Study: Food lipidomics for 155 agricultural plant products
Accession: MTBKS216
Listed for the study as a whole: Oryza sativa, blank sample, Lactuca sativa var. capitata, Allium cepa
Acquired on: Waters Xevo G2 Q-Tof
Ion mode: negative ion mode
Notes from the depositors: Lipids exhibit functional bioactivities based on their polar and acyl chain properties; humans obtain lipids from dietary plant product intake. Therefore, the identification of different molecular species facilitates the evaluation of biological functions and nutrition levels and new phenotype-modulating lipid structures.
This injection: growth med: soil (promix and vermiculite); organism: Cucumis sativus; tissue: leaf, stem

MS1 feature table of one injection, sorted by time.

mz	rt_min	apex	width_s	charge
1043.6896	5.08	3.7e2	3	-
1069.5259	5.08	3.1e2	2	-
803.5723	5.08	2.6e2	3	-
994.5530	5.08	2.0e2	2	-
101.9331	5.08	2.0e2	3	-
987.5247	5.09	7.1e2	2	-
1021.5166	5.09	4.0e2	4	-
995.5407	5.10	4.4e2	6	1
927.6192	5.10	3.9e2	2	-
829.5555	5.10	2.5e2	2	-
995.5206	5.10	6.5e2	2	-
986.5088	5.10	6.4e2	4	-
801.5489	5.10	3.1e2	6	-
523.4998	5.10	3.5e2	3	-
695.4771	5.10	2.8e2	2	-
1005.4979	5.10	2.6e2	3	-
1028.5376	5.10	2.4e2	3	-
485.2809	5.10	2.4e2	2	-
993.5552	5.10	2.1e2	2	-
1038.5115	5.11	3.8e2	2	-
1023.5075	5.11	3.3e2	3	-
123.0558	5.11	2.3e2	7	-
892.6654	5.11	5.2e2	2	-
802.5632	5.11	4.1e2	3	-
988.5196	5.12	7.2e2	5	-
1083.5094	5.12	6.0e2	3	-
199.8055	5.12	4.6e2	1	-
944.5011	5.12	4.4e2	1	-
1067.5022	5.12	3.7e2	4	-
142.8820	5.12	3.2e2	1	-
772.5912	5.12	2.7e2	1	-
134.0367	5.12	2.5e2	3	-
945.4910	5.12	2.4e2	4	-
830.5920	5.12	5.4e2	4	-
1015.5108	5.12	4.5e2	2	-
960.4937	5.12	3.9e2	2	-
320.7137	5.12	3.1e2	3	-
876.6823	5.12	2.8e2	2	-
1022.4927	5.13	4.7e2	4	-
1000.5299	5.13	3.3e2	4	1
989.4917	5.13	3.3e2	3	-
747.5101	5.13	2.4e2	2	-
107.0238	5.13	1.9e2	1	-
691.4458	5.13	5.1e2	4	-
219.8462	5.13	4.1e2	4	-
1008.5397	5.13	4.0e2	2	-
324.7180	5.13	2.5e2	3	-
320.7242	5.14	2.2e2	2	-
959.4964	5.14	6.2e2	8	-
1014.4957	5.14	3.3e2	3	-
802.5475	5.14	2.9e2	3	-
1095.5101	5.14	2.1e2	4	-
804.5819	5.14	2.1e2	2	-
952.5206	5.15	6.9e2	6	-
1009.5382	5.15	4.8e2	3	-
962.4923	5.15	4.1e2	4	-
858.6246	5.16	6.4e2	7	-
1021.4882	5.16	3.5e2	4	-
697.4807	5.16	2.4e2	2	-
843.5951	5.16	7.1e2	7	-
869.5830	5.16	5.3e2	3	-
692.4367	5.16	2.8e2	4	-
1037.5235	5.16	2.5e2	2	-
627.5451	5.16	2.1e2	2	-
1083.4974	5.16	7.7e2	3	-
599.5243	5.16	4.7e2	2	-
723.5291	5.16	2.6e2	3	-
867.5968	5.17	6.4e2	3	-
894.6060	5.17	5.3e2	3	-
961.5012	5.17	3.1e2	6	-
768.5711	5.17	2.6e2	2	-
671.4662	5.17	5.8e2	3	1
199.8078	5.17	3.6e2	10	-
879.6240	5.18	7.4e2	3	-
626.5480	5.18	6.9e2	3	-
137.0108	5.18	3.6e2	1	-
134.0371	5.18	3.4e2	1	-
828.5899	5.18	2.7e2	6	-
818.5267	5.18	2.7e2	2	-
130.0431	5.18	2.4e2	4	-
1084.4926	5.18	5.5e2	2	-
803.6462	5.18	5.2e2	2	-
106.0428	5.18	3.8e2	1	-
895.6081	5.18	3.0e2	4	-
750.5506	5.19	5.2e2	3	-
962.5117	5.19	3.3e2	3	-
996.5354	5.19	3.1e2	11	-
974.7153	5.19	2.4e2	3	-
972.7013	5.19	7.3e2	4	-
195.8129	5.19	7.2e2	14	-
142.8864	5.19	4.0e2	4	-
299.2065	5.19	2.2e2	3	-
1006.5562	5.22	6.6e2	5	-
990.4855	5.22	6.2e2	8	-
136.8917	5.22	4.8e2	4	-
1071.3903	5.22	3.4e2	12	-
980.5587	5.22	2.8e2	9	-
153.8699	5.22	2.4e2	4	-
1084.4061	5.24	5.3e2	6	-
1096.4845	5.24	5.1e2	10	1
1002.5614	5.24	4.4e2	13	-
1028.4406	5.24	3.3e2	6	-
1082.4013	5.26	5.7e2	8	-
1026.5546	5.26	4.2e2	11	-
942.7646	5.26	3.0e2	6	-
940.1567	5.28	6.1e2	6	-
1030.5782	5.28	3.6e2	8	-
221.8454	5.28	3.5e2	7	-
1039.4720	5.28	3.4e2	8	-
968.5502	5.28	2.8e2	11	-
1073.3797	5.28	2.1e2	8	-
1079.4046	5.30	7.6e2	8	-
1031.5566	5.30	6.5e2	8	-
989.5882	5.30	6.2e2	7	-
1021.5501	5.30	4.8e2	4	-
891.6941	5.30	3.7e2	6	-
219.8467	5.30	3.6e2	9	-
1019.5417	5.30	3.4e2	7	-
1005.5458	5.33	7.4e2	13	-
1007.5414	5.33	5.3e2	11	1
1024.5595	5.33	3.6e2	5	-
1028.5805	5.33	3.0e2	7	-
994.5469	5.33	3.0e2	10	-
1099.5813	5.33	2.1e2	8	-
1002.6440	5.35	7.4e2	7	-
1022.5447	5.35	5.8e2	8	-
1013.5723	5.35	5.4e2	10	-
962.5562	5.35	3.8e2	9	-
1057.5720	5.35	2.6e2	9	-
798.5924	5.37	4.6e2	11	-
197.8117	5.38	4.8e2	8	-
1075.5942	5.38	4.3e2	12	-
843.5880	5.38	2.7e2	6	-
1044.5671	5.38	2.5e2	9	-
815.5888	5.39	5.3e2	3	-
670.4559	5.39	3.0e2	4	-
690.5817	5.40	7.2e2	5	-
1003.5315	5.40	3.5e2	4	-
1012.5595	5.40	3.3e2	7	-
856.6076	5.40	2.6e2	15	-
547.4750	5.41	4.4e2	4	-
692.5824	5.41	4.2e2	3	-
967.5729	5.41	2.9e2	6	-
695.4657	5.41	3.7e2	4	-
911.6818	5.41	2.1e2	4	-
925.6402	5.42	3.1e2	5	-
692.4413	5.42	2.5e2	10	-
121.0424	5.42	2.2e2	4	-
180.8604	5.42	2.0e2	4	-
751.6291	5.44	4.6e2	6	-
674.5798	5.44	2.6e2	3	-
781.6062	5.44	2.0e2	7	-
909.6895	5.45	5.2e2	4	1
636.5969	5.45	4.8e2	4	-
130.0419	5.45	3.4e2	6	-
736.6241	5.45	2.9e2	4	-
750.6403	5.46	5.9e2	4	-
912.6768	5.46	3.5e2	3	-
956.6536	5.46	2.1e2	7	-
672.5689	5.47	7.4e2	5	-
671.4602	5.47	5.5e2	6	-
764.5740	5.47	4.3e2	4	-
916.6912	5.47	1.9e2	4	-
908.7000	5.48	4.0e2	3	-
134.8967	5.48	2.0e2	3	-
767.6261	5.48	5.3e2	3	-
976.7195	5.48	3.3e2	4	-
783.6007	5.48	3.1e2	3	-
924.6286	5.49	2.5e2	3	-
468.4547	5.50	5.7e2	3	-
691.4413	5.50	5.2e2	7	-
857.6097	5.50	4.4e2	2	-
410.4125	5.50	3.5e2	2	-
144.8829	5.50	3.4e2	1	-
976.7355	5.50	2.9e2	4	-
830.6000	5.50	2.1e2	6	-
136.0493	5.50	1.9e2	2	-
854.5950	5.50	5.0e2	8	-
828.6002	5.50	4.1e2	3	-
801.6025	5.50	3.6e2	3	-
670.4578	5.50	3.4e2	2	-
858.6237	5.50	2.5e2	8	-
813.6268	5.51	5.6e2	7	1
691.4301	5.51	5.5e2	6	-
672.4707	5.51	2.8e2	4	1
840.5766	5.51	6.0e2	3	-
801.5908	5.51	5.9e2	2	-
694.4555	5.51	2.6e2	5	-
322.7120	5.51	4.2e2	2	-
783.5773	5.51	3.1e2	2	-
545.4642	5.51	2.4e2	3	-
1049.7244	5.52	2.8e2	3	-
517.4959	5.52	2.6e2	2	-
106.0404	5.52	2.2e2	3	-
1017.6749	5.52	7.4e2	5	-
671.4732	5.52	5.5e2	7	-
954.6623	5.53	5.9e2	4	-
802.5624	5.53	3.6e2	9	-
142.8826	5.53	2.1e2	13	-
299.2057	5.54	4.5e2	2	-
